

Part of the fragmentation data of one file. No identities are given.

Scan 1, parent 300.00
73.000	100
117.000	45
75.000	34
130.000	32
147.000	14
74.000	11
131.000	11
219.000	11
132.000	9
146.000	8
87.000	6
118.000	5
77.000	4
76.000	3
115.000	3
101.000	3
133.000	3
148.000	3
220.000	3
72.000	3
114.000	2
119.000	2

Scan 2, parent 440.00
73.000	100
103.000	36
217.000	20
147.000	17
74.000	8
89.000	7
307.000	7
75.000	6
117.000	5
133.000	5
218.000	4
189.000	4
104.000	3
129.000	3
114.000	3
148.000	3
105.000	2
205.000	2
131.000	2
308.000	2
219.000	2
149.000	2

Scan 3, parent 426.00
73.000	100
103.000	36
217.000	24
147.000	19
74.000	8
307.000	8
89.000	7
75.000	6
117.000	5
133.000	5
218.000	5
189.000	5
129.000	4
114.000	4
104.000	3
148.000	3
205.000	2
308.000	2
105.000	2
131.000	2
149.000	2
219.000	2

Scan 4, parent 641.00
73.000	100
188.000	22
75.000	15
147.000	14
74.000	9
100.000	5
114.000	5
202.000	5
172.000	5
189.000	4
204.000	3
216.000	3
116.000	3
148.000	3
405.000	3
72.000	3
131.000	2
130.000	2
133.000	2
213.000	2
77.000	2
190.000	2

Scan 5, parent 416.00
73.000	100
103.000	37
217.000	16
147.000	15
74.000	8
75.000	8
133.000	6
89.000	6
117.000	5
307.000	5
104.000	3
218.000	3
129.000	3
148.000	2
84.000	2
189.000	2
131.000	2
72.000	2
105.000	2
205.000	2
77.000	1
101.000	1

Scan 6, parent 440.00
73.000	100
103.000	25
147.000	18
217.000	9
74.000	9
75.000	6
133.000	6
349.000	6
89.000	6
117.000	5
201.000	4
186.000	4
172.000	3
129.000	3
148.000	3
104.000	2
131.000	2
149.000	2
189.000	2
350.000	2
218.000	2
72.000	2

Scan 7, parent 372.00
73.000	100
147.000	21
205.000	10
103.000	10
75.000	10
74.000	8
319.000	7
160.000	7
129.000	7
217.000	7
117.000	7
89.000	5
133.000	5
157.000	4
148.000	3
105.000	2
320.000	2
131.000	2
149.000	2
204.000	2
206.000	2
72.000	2
